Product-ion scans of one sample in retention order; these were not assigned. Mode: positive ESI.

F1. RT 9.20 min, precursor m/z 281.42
95.14 69
133.23 29
153.21 64
161.26 34
175.29 22
189.28 27
189.31 29
203.31 25
203.34 22
221.34 45
231.37 34
249.36 33
249.40 24
263.42 22
281.42 100
281.45 21

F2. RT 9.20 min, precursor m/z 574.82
109.17 21
115.15 19
141.19 25
155.22 22
167.24 22
173.54 19
207.31 18
259.45 36
283.47 36
315.53 100
357.45 22
445.59 24
449.59 29
467.62 26
477.61 22
477.65 30
481.65 22
495.68 22
508.69 25
509.67 31
509.71 41
526.69 23
527.70 26
527.74 32
541.77 59
544.76 19
558.83 28
559.81 20

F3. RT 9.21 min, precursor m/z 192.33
72.12 4
91.14 4
100.17 5
109.17 10
119.17 100
192.33 65

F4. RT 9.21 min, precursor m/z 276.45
91.14 7
107.19 14
119.20 5
121.22 16
125.22 11
131.22 28
133.23 9
139.25 11
149.24 33
153.24 35
167.27 28
177.27 6
181.30 20
195.29 100
213.32 56
227.35 74

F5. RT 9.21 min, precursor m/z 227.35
55.07 17
67.12 19
69.10 4
79.13 21
81.15 23
91.14 24
93.16 24
107.19 49
120.09 4
121.22 51
125.22 68
131.22 63
139.25 36
149.24 56
153.24 80
167.27 72
177.27 18
195.29 100
213.32 30

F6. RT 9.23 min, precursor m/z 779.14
85.92 5
98.16 6
103.11 6
105.17 6
111.70 6
112.19 7
116.49 7
116.91 7
121.73 8
129.95 7
136.15 7
143.91 8
173.54 100
191.32 9
200.35 8
218.54 9
222.76 9
233.46 12
365.21 10
717.97 11

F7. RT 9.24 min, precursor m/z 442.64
273.38 34
287.41 31
315.44 37
333.46 46
347.49 50
351.49 34
361.49 43
365.52 56
375.52 50
375.55 30
379.55 32
393.54 100
393.58 31
407.57 54
407.61 36
425.60 70
442.73 14

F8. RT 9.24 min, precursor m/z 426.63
271.40 28
299.42 40
303.46 28
313.45 25
317.45 43
331.48 62
345.48 28
349.51 44
359.50 52
363.54 29
377.50 26
377.53 100
391.56 65
409.56 25
409.59 77
426.64 25

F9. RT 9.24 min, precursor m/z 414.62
245.36 33
259.39 35
273.38 25
287.41 48
305.40 27
305.44 50
315.44 26
319.47 54
333.46 42
337.46 29
337.50 38
347.49 73
365.49 39
365.52 100
379.55 65
397.58 62

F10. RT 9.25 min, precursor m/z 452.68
212.33 45
339.50 20
343.46 18
343.49 27
357.52 31
361.49 18
375.52 22
375.55 25
385.55 33
389.58 23
403.54 32
403.58 55
417.61 48
421.57 25
434.68 12
435.60 29
435.63 61
452.68 11
452.70 100

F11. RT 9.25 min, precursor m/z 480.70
173.54 29
325.47 31
353.49 26
371.52 41
385.55 42
389.55 33
399.54 31
403.54 27
403.57 52
413.57 38
413.60 28
417.57 29
431.60 100
431.63 38
445.63 48
445.66 49
449.63 38
463.66 69
463.69 39
464.66 16
480.67 27
480.70 36
480.74 23
480.77 22

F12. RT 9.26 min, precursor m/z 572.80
147.23 12
169.25 14
229.37 100
367.52 14
431.56 12
431.60 18
445.59 24
445.63 18
459.62 16
463.62 17
463.66 15
473.61 14
473.65 19
477.65 15
487.68 14
491.64 24
491.68 12
495.68 17
505.67 29
505.71 22
506.71 13
509.71 12
523.70 38
523.74 18
524.70 14
537.73 18
537.77 25
538.77 14

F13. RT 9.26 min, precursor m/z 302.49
111.15 8
119.20 4
135.25 8
137.20 4
151.23 8
157.26 5
161.29 4
171.29 11
189.32 17
199.31 7
207.34 37
217.34 28
225.37 8
235.37 52
253.39 100
254.40 7

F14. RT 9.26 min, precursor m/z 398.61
261.37 45
271.40 41
275.40 42
289.39 57
303.42 60
303.46 60
321.45 70
321.49 53
331.48 65
335.48 40
349.47 100
349.51 89
363.50 49
363.54 76
381.53 74
381.57 62

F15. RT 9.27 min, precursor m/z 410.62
273.38 58
287.41 46
301.41 46
301.44 57
315.44 55
315.47 70
319.47 49
333.46 59
333.50 73
343.49 67
347.49 46
361.49 77
361.52 98
375.55 74
393.54 70
393.58 100

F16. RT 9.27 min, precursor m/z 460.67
173.54 37
273.38 50
291.41 36
301.41 33
305.44 38
319.43 48
333.46 67
351.49 46
361.49 41
365.52 51
379.51 68
383.55 36
393.54 82
411.57 100
425.60 47
443.63 34
460.66 35
460.69 25
460.76 17

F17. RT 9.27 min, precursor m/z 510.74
173.54 47
355.51 36
383.53 43
397.56 31
401.56 60
411.55 29
415.59 59
419.59 28
429.58 31
433.62 50
443.61 61
443.65 43
447.61 32
457.68 24
461.60 32
461.64 86
461.67 38
462.64 32
475.67 71
475.70 58
476.67 29
479.67 36
493.70 100
493.73 37
494.70 29
494.74 21
510.71 24
510.87 67

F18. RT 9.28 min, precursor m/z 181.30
55.07 1
59.11 2
69.10 1
69.14 3
79.13 3
81.15 5
93.16 12
95.18 10
107.19 21
117.09 2
119.20 3
121.18 4
121.22 14
123.20 3
135.25 28
139.21 5
140.13 2
145.24 8
163.27 20
181.30 100

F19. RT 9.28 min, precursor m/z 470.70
101.16 46
343.49 63
361.49 60
361.52 50
375.52 46
375.55 67
389.51 46
389.54 46
393.54 54
393.58 45
403.57 85
421.57 100
421.60 88
435.60 45
435.63 97
435.67 26
453.62 69
453.66 68
470.67 24

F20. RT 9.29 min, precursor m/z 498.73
373.53 51
387.56 39
391.53 51
401.56 44
405.56 49
405.59 45
419.55 48
419.59 48
423.59 47
433.58 43
433.62 79
451.61 100
451.64 86
452.61 42
452.65 38
465.64 59
465.67 79
466.68 29
483.67 36
483.70 31
484.67 27

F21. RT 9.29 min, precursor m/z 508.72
173.54 9
353.49 7
371.52 6
395.58 6
399.54 8
399.58 7
413.57 7
413.61 8
427.60 6
431.60 9
431.63 7
441.59 7
441.63 14
445.66 5
455.66 4
459.62 17
459.66 14
473.65 9
473.69 13
473.72 5
477.65 9
477.69 6
491.68 11
491.71 17
508.69 8
508.73 9
508.76 4
508.87 100

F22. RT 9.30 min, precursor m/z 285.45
69.14 36
111.15 23
111.19 67
143.21 39
147.23 22
147.26 24
151.22 35
165.25 27
171.29 31
189.31 43
193.28 39
207.34 71
217.34 58
235.37 100
253.39 66
285.43 25

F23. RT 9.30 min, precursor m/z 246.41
67.12 4
91.14 7
93.16 2
105.17 4
107.19 5
109.21 9
133.23 44
143.23 3
151.26 25
161.26 12
179.28 16
197.31 6
211.34 5
215.34 100
229.37 10
246.47 5

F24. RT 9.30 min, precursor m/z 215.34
55.07 6
67.12 18
81.15 13
91.14 29
93.16 8
105.17 18
107.19 17
109.21 32
119.20 8
123.24 6
133.23 100
143.23 8
151.26 53
161.26 23
179.28 10
197.31 22
215.34 72

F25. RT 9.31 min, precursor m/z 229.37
55.07 2
67.12 9
91.14 14
92.15 14
106.18 9
108.20 8
109.21 10
110.21 17
133.23 22
134.24 100
151.26 11
152.27 46
162.26 31
180.29 30
198.25 2
198.32 22
215.34 8
216.35 85

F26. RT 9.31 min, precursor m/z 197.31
55.07 15
67.12 45
69.10 3
79.13 12
81.15 28
91.14 53
93.16 14
95.14 12
105.17 40
107.19 23
109.21 39
114.08 3
119.20 21
133.23 100
137.23 16
151.26 39
161.26 25
179.28 15
197.31 18

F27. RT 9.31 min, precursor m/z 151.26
55.07 5
55.11 14
66.03 3
67.12 35
69.10 4
78.08 11
79.13 21
81.15 31
87.08 4
87.09 17
91.14 26
93.16 16
95.14 9
95.18 13
98.61 10
100.12 5
105.11 4
105.17 28
107.19 25
109.17 15
111.87 3
114.08 12
123.20 20
128.15 7
132.10 4
133.23 36
151.23 11
151.26 100

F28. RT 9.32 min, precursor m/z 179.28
55.07 8
55.99 6
57.02 2
67.12 17
79.13 12
81.15 16
91.14 54
93.16 15
95.14 12
105.14 5
105.17 41
107.19 10
115.09 5
117.19 15
119.20 33
128.19 10
133.23 100
138.12 2
143.23 24
151.26 27
161.26 83
179.28 84

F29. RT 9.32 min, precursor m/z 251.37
59.11 23
93.16 7
105.17 9
131.22 9
135.21 10
145.24 12
149.24 15
163.24 8
163.27 10
173.27 11
177.23 5
177.27 9
191.30 35
219.32 13
251.38 33
251.41 10
251.50 100

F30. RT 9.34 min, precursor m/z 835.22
97.35 5
98.92 5
102.18 6
104.88 6
114.11 6
121.95 7
127.55 7
129.62 6
134.61 7
151.01 10
157.24 8
163.24 9
173.54 100
173.55 17
179.28 10
179.94 8
188.61 8
209.88 8
216.72 8
227.12 9
233.14 9
261.55 8
287.68 10
377.53 10
382.13 10
401.93 10
502.68 9
835.26 27

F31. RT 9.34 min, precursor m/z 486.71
299.42 32
317.45 27
327.45 28
331.48 28
359.50 48
377.53 45
387.53 30
391.56 59
405.56 49
409.59 39
419.59 73
433.65 16
437.58 37
437.61 100
438.62 31
451.64 72
451.68 29
469.67 44
486.64 39

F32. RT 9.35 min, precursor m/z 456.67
301.44 29
315.43 29
329.46 53
333.46 27
347.49 53
357.49 33
361.52 58
375.52 38
379.51 29
379.55 47
389.55 64
393.58 29
407.54 51
407.57 100
421.60 67
439.63 58
439.67 14
456.68 16

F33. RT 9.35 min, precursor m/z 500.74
343.46 32
361.49 39
375.52 57
389.51 34
389.55 34
393.54 44
403.54 40
407.57 57
421.57 61
425.60 49
435.60 80
435.63 65
436.60 33
449.66 30
453.59 40
453.63 100
453.66 43
454.63 44
467.65 51
467.69 53
468.66 27
485.69 27
486.69 22

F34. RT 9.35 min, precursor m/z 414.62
245.36 36
259.39 35
277.42 27
287.41 46
291.41 27
305.44 51
319.47 55
333.46 37
337.46 26
337.50 40
347.49 71
351.53 27
365.49 36
365.52 100
379.55 64
397.58 71

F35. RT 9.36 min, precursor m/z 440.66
303.42 31
313.45 38
327.48 33
331.45 33
331.48 42
345.48 29
345.51 58
359.51 37
363.50 35
363.54 38
373.53 62
391.53 48
391.56 100
405.59 66
423.59 37
423.62 77
440.67 28

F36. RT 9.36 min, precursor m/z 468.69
313.45 34
341.48 42
359.50 45
373.53 56
377.53 34
387.53 43
391.56 58
401.56 44
401.59 30
405.59 30
419.55 31
419.59 100
419.62 34
433.62 61
433.65 39
437.61 31
451.64 66
451.68 27
468.65 15
468.69 23

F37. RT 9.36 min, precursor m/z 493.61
85.15 17
89.13 13
91.14 12
93.16 15
105.17 15
117.19 14
119.20 14
131.22 14
143.23 18
145.24 13
157.26 15
173.54 13
427.60 12
445.59 11
445.63 14
459.66 19
459.69 7
475.67 7
476.70 7
477.69 18
493.62 100
493.66 41
493.69 68
493.73 15
493.78 7

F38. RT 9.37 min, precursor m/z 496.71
369.50 42
369.54 44
373.53 35
387.53 45
387.56 41
401.56 42
401.59 45
415.55 41
415.59 35
419.59 53
429.58 49
429.62 77
433.65 20
447.61 100
447.65 81
461.64 53
461.67 90
461.71 21
462.68 22
465.64 41
479.67 75
479.70 72
480.67 37
480.71 19
496.68 21
496.71 27
496.75 25

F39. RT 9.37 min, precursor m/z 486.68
299.42 28
317.45 29
327.45 25
331.48 37
359.51 49
363.50 27
377.53 43
387.53 41
391.56 60
395.56 30
405.56 50
409.59 27
419.59 72
433.65 14
437.58 38
437.61 100
451.64 70
451.68 19
469.67 44
486.80 13

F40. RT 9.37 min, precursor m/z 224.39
57.00 1
58.12 3
73.01 1
79.13 3
93.16 13
95.18 3
114.08 12
121.18 6
132.10 5
136.21 6
142.10 4
148.22 5
150.24 5
152.26 6
155.14 5
156.13 2
160.13 6
163.26 8
164.27 39
165.22 9
178.30 7
183.17 5
206.36 61
224.35 19
224.39 100

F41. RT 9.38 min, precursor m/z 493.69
85.15 19
89.13 21
93.16 20
105.17 23
117.19 19
119.20 23
131.22 29
143.23 26
173.54 27
211.36 19
417.60 17
427.60 29
445.59 22
445.63 35
459.66 32
459.69 18
476.67 12
476.71 13
477.65 26
477.68 48
493.62 100
493.66 35
493.69 97
493.73 25
493.78 13

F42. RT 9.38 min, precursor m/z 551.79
397.56 16
425.58 27
439.61 14
439.65 16
441.63 13
443.61 27
453.60 14
453.64 20
457.64 33
457.68 18
471.63 19
471.67 20
475.63 13
475.67 23
485.66 43
485.70 32
499.69 14
499.73 15
503.65 24
503.69 59
503.73 27
517.72 60
517.76 47
520.74 15
535.75 49
535.79 28
551.72 32
551.76 100

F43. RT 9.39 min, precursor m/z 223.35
93.16 11
95.18 11
107.19 18
114.08 40
121.22 11
132.11 7
135.21 10
136.26 10
142.10 22
145.25 9
149.17 12
155.14 5
156.13 5
160.13 10
163.24 9
163.27 22
164.28 11
165.25 25
181.30 22
182.31 100
183.17 4
191.30 10
201.17 4
223.35 18
223.37 9

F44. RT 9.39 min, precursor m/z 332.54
81.15 6
149.21 19
173.54 9
187.30 9
191.30 6
205.33 37
215.32 7
233.35 67
234.35 6
251.38 19
265.41 100
266.41 11
273.42 6
283.43 6
297.46 6
332.59 13

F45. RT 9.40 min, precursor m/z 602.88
121.22 30
133.23 26
141.19 30
161.26 31
163.24 26
165.25 30
167.24 42
169.25 28
173.54 100
173.55 32
205.29 28
223.32 29
261.37 29
445.59 31
459.62 33
477.65 50
491.64 35
491.68 24
495.68 40
505.67 34
509.67 23
523.70 53
537.73 42
555.76 59
556.77 30
569.80 25
587.79 26
587.83 27

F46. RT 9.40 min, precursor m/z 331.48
81.15 10
125.18 10
149.21 19
187.30 13
205.33 33
225.35 10
233.35 62
243.38 10
251.38 14
265.41 100
271.40 19
297.46 10
299.42 11
331.48 22
331.52 15
331.57 16

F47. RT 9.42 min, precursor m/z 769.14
97.26 6
99.18 6
99.58 5
103.15 6
108.57 6
111.15 10
112.79 7
117.67 6
127.48 7
128.07 7
135.16 8
159.72 8
173.54 100
193.28 8
197.51 9
217.30 11
229.05 10
256.98 10
289.98 13
386.47 12
496.35 11
579.69 11
600.78 11
610.81 11
646.61 10
692.13 12
710.15 22
769.14 13

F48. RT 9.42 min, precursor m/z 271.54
57.13 4
72.15 4
81.15 5
95.18 7
107.19 5
109.21 5
119.20 5
133.23 6
173.54 7
173.55 10
198.25 2
240.31 5
240.47 100
254.50 13
271.40 4
271.44 5
271.54 33

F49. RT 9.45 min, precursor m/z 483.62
81.15 11
93.16 14
121.22 17
173.54 11
289.50 14
357.49 10
375.52 13
389.54 13
403.54 15
407.57 13
417.57 12
417.60 12
435.60 35
435.63 12
449.63 20
449.66 13
466.68 6
467.65 21
467.69 10
483.62 100
483.66 6

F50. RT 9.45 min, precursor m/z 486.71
299.42 33
331.48 27
345.48 26
359.50 39
377.53 35
387.53 34
391.56 48
395.56 27
405.56 66
409.59 32
419.59 65
437.58 36
437.61 100
437.65 26
438.62 27
451.64 58
451.68 24
469.67 41
470.68 22
486.64 76

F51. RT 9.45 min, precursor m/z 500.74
359.50 47
373.53 70
391.53 55
401.56 51
405.56 59
405.59 57
419.55 50
419.59 74
423.59 56
433.58 53
433.62 100
433.65 23
451.61 100
451.64 91
452.61 53
452.65 51
465.64 51
465.67 87
466.68 48
483.67 39
483.70 43
484.67 27
484.71 25

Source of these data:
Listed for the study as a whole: Synechococcus, environmental samples
Acquired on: Orbitrap ID-X
Extract: PPL solid-phase extraction
Method: Orbitrap ID-X, positive mode, MS2
Study: DOM Interlab-LCMS 2021 - lab13
